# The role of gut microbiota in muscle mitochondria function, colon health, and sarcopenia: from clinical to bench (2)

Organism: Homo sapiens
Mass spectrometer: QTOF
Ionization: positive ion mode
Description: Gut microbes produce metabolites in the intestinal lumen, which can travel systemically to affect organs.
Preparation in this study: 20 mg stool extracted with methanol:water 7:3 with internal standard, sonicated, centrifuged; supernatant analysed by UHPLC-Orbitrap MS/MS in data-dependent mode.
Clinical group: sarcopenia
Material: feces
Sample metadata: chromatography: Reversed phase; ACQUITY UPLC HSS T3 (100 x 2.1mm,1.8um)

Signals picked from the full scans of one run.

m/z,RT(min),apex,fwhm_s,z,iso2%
291.048,1.44,1.8e3,5,1,-
164.997,1.44,4.1e2,3,-,-
300.004,1.44,3.8e2,3,-,-
505.177,1.44,3.7e2,2,-,-
456.166,1.44,3.5e2,4,-,-
245.100,1.44,3.2e2,2,-,-
213.128,1.44,2.8e2,5,-,-
244.127,1.44,2.4e2,3,-,-
527.159,1.44,9.6e2,4,-,-
159.029,1.44,8.7e2,5,-,-
193.133,1.44,6.2e2,9,-,-
225.018,1.44,4.5e2,3,-,-
280.119,1.44,4.2e2,7,-,-
153.979,1.44,4.1e2,19,-,-
352.138,1.44,3.7e2,9,-,-
307.123,1.45,9.3e2,8,-,-
404.192,1.45,5.8e2,4,-,-
185.129,1.45,3.4e2,6,-,-
181.058,1.45,3.1e2,4,-,-
122.964,1.45,2.7e2,3,-,-
311.111,1.46,6.7e2,4,-,-
159.076,1.46,5.7e2,12,-,-
151.061,1.46,4.3e2,4,-,-
226.069,1.46,3.9e2,5,-,-
118.086,1.46,3.4e2,4,-,-
146.044,1.46,3.2e2,5,-,-
127.956,1.46,2.6e2,4,-,-
150.077,1.47,7.3e2,5,-,-
190.988,1.48,2.8e2,3,-,-
155.082,1.49,1.5e3,4,-,-
290.086,1.49,1.1e3,6,-,-
95.061,1.49,1.1e3,7,-,-
306.059,1.49,6.5e2,5,-,-
91.015,1.49,5.4e2,92,-,-
279.133,1.49,2.9e2,10,-,-
174.149,1.49,1.1e3,5,-,-
135.030,1.49,7.8e2,6,-,-
110.035,1.49,6.3e2,9,-,-
230.150,1.49,6.1e2,7,-,-
331.950,1.49,3.0e2,4,-,-
283.140,1.50,1.5e3,7,1,-
242.186,1.50,1.1e3,5,-,-
112.087,1.50,7.4e2,6,-,-
229.154,1.50,5.0e2,7,-,-
126.022,1.50,4.7e2,77,-,-
137.071,1.50,3.3e2,2,-,-
136.922,1.51,4.9e2,22,-,-
253.084,1.51,3.9e2,3,-,-
61.527,1.51,3.5e2,10,-,-
302.170,1.51,2.9e2,6,-,-
359.218,1.51,2.8e2,3,-,-
244.165,1.52,5.3e2,6,-,-
126.998,1.53,3.5e2,14,-,-
198.075,1.53,2.6e2,3,-,-
53.020,1.54,6.0e2,81,-,-
246.996,1.54,4.6e2,5,-,-
199.055,1.54,3.9e2,5,-,-
282.028,1.54,3.1e2,6,-,-
69.515,1.54,2.6e2,2,-,-
236.128,1.54,8.9e2,9,-,-
205.969,1.54,8.1e2,4,-,-
245.186,1.54,7.1e2,6,-,-
273.097,1.54,6.6e2,5,-,-
295.079,1.54,5.5e2,5,-,-
247.128,1.54,5.4e2,4,-,-
167.053,1.54,4.8e2,9,-,-
189.124,1.54,3.0e2,4,-,-
342.155,1.54,2.7e2,12,-,-
153.041,1.55,1.6e3,7,-,-
206.043,1.55,1.5e3,9,-,-
291.181,1.55,5.1e2,11,-,-
283.983,1.55,4.0e2,3,-,-
279.170,1.55,3.4e2,2,-,-
222.112,1.56,9.8e2,7,-,-
181.097,1.56,4.2e2,10,-,-
256.126,1.56,4.0e2,5,-,-
213.124,1.56,3.4e2,7,-,-
329.254,1.57,1.1e3,6,-,-
296.993,1.57,5.9e2,9,-,-
223.150,1.57,4.9e2,2,-,-
164.071,1.57,4.0e2,19,-,-
231.134,1.57,3.7e2,4,-,-
159.993,1.57,3.6e2,25,-,-
148.039,1.58,1.8e3,8,-,-
172.978,1.58,1.8e3,66,-,-
245.161,1.58,1.4e3,5,-,-
143.019,1.58,6.1e2,50,-,-
242.111,1.58,4.0e2,5,-,-
309.143,1.58,3.5e2,15,-,-
87.925,1.58,3.2e2,15,-,-
84.996,1.58,2.5e2,4,-,-
219.133,1.59,1.5e3,7,-,-
290.138,1.59,1.1e3,5,-,-
299.196,1.59,8.5e2,9,-,-
158.082,1.59,5.9e2,8,-,-
103.054,1.59,5.1e2,7,-,-
104.993,1.59,4.2e2,19,-,-
257.114,1.59,3.4e2,6,-,-
93.070,1.59,2.8e2,3,-,-
183.112,1.59,1.4e3,5,-,-
124.076,1.59,5.2e2,6,-,-
243.147,1.59,4.1e2,7,-,-
178.122,1.59,3.9e2,4,-,-
188.128,1.59,3.7e2,3,-,-
69.516,1.59,3.3e2,7,-,-
209.092,1.60,8.6e2,6,-,-
281.150,1.60,8.6e2,7,-,-
323.120,1.60,6.0e2,12,-,-
244.128,1.60,3.8e2,9,-,-
224.091,1.60,3.7e2,5,-,-
295.129,1.60,2.5e2,6,-,-
157.974,1.61,6.9e2,44,-,-
204.068,1.61,5.7e2,3,-,-
163.086,1.61,5.6e2,8,-,-
304.118,1.61,5.4e2,7,-,-
139.098,1.61,4.8e2,17,-,-
192.066,1.61,4.8e2,5,-,-
282.146,1.61,3.6e2,6,-,-
234.114,1.61,3.4e2,4,-,-
291.141,1.61,3.2e2,5,-,-
382.149,1.62,1.4e3,4,-,-
269.160,1.62,1.1e3,5,-,-
223.107,1.62,9.8e2,7,-,-
223.144,1.62,8.4e2,9,-,-
257.150,1.62,8.0e2,4,-,-
128.951,1.62,4.8e2,24,-,-
111.984,1.62,4.7e2,63,-,-
158.937,1.62,4.6e2,63,-,-
190.988,1.62,4.2e2,6,-,-
337.170,1.62,3.8e2,5,-,-
128.070,1.62,3.5e2,9,-,-
142.123,1.62,3.2e2,3,-,-
436.158,1.62,2.8e2,4,-,-
265.191,1.63,1.5e3,5,-,-
150.127,1.63,9.6e2,7,-,-
102.969,1.63,8.6e2,98,-,-
259.176,1.63,6.7e2,6,-,-
125.026,1.63,5.8e2,27,-,-
168.064,1.63,3.4e2,5,-,-
70.992,1.63,2.9e2,4,-,-
140.952,1.63,2.5e2,2,-,-
150.092,1.64,1.4e3,8,-,-
70.943,1.64,3.1e2,6,-,-
152.071,1.64,8.8e2,7,-,-
300.105,1.64,7.4e2,4,-,-
113.963,1.64,7.1e2,66,-,-
71.953,1.64,6.7e2,69,-,-
131.930,1.64,6.6e2,23,-,-
145.008,1.64,6.5e2,68,-,-
154.085,1.64,5.3e2,6,-,-
100.944,1.64,4.0e2,35,-,-
331.950,1.64,3.9e2,9,-,-
213.112,1.64,3.1e2,3,-,-
151.124,1.64,2.9e2,5,-,-
315.191,1.64,2.7e2,4,-,-
232.003,1.65,1.5e3,38,-,-
82.998,1.65,1.4e3,35,-,-
359.217,1.65,8.8e2,6,-,-
237.160,1.65,5.9e2,7,-,-
132.958,1.65,4.0e2,57,-,-
208.097,1.65,4.0e2,8,-,-
312.146,1.65,3.8e2,13,-,-
193.097,1.65,3.5e2,10,-,-
134.060,1.65,3.5e2,3,-,-
292.165,1.65,2.9e2,5,-,-
200.139,1.66,7.7e2,6,-,-
169.087,1.66,7.4e2,4,-,-
301.140,1.66,6.9e2,11,-,-
69.994,1.66,5.6e2,84,-,-
221.091,1.66,4.7e2,8,-,-
76.076,1.66,4.0e2,6,-,-
232.097,1.66,3.9e2,4,-,-
148.076,1.66,3.8e2,6,-,-
138.055,1.66,3.3e2,11,-,-
282.142,1.66,3.2e2,3,-,-
189.992,1.66,3.1e2,6,-,-
272.936,1.66,2.9e2,3,-,-
131.950,1.67,1.6e3,59,-,-
133.076,1.67,1.5e3,5,-,-
277.075,1.67,1.1e3,6,-,-
171.966,1.67,9.6e2,33,-,-
141.040,1.67,8.7e2,61,-,-
106.065,1.67,7.7e2,5,-,-
206.118,1.67,5.0e2,10,-,-
330.157,1.67,4.8e2,5,-,-
289.938,1.67,4.1e2,13,-,-
187.064,1.68,1.2e3,105,-,-
246.145,1.68,9.8e2,5,-,-
174.964,1.68,8.8e2,22,-,-
142.954,1.68,3.9e2,19,-,-
79.055,1.68,3.8e2,4,-,-
221.129,1.68,2.9e2,5,-,-
242.101,1.68,2.8e2,4,-,-
267.207,1.69,1.1e3,4,-,-
229.154,1.69,7.4e2,5,-,-
197.092,1.69,6.0e2,5,-,-
241.129,1.69,5.0e2,3,-,-
130.087,1.69,4.3e2,10,-,-
93.070,1.69,4.1e2,6,-,-
242.148,1.69,4.0e2,6,-,-
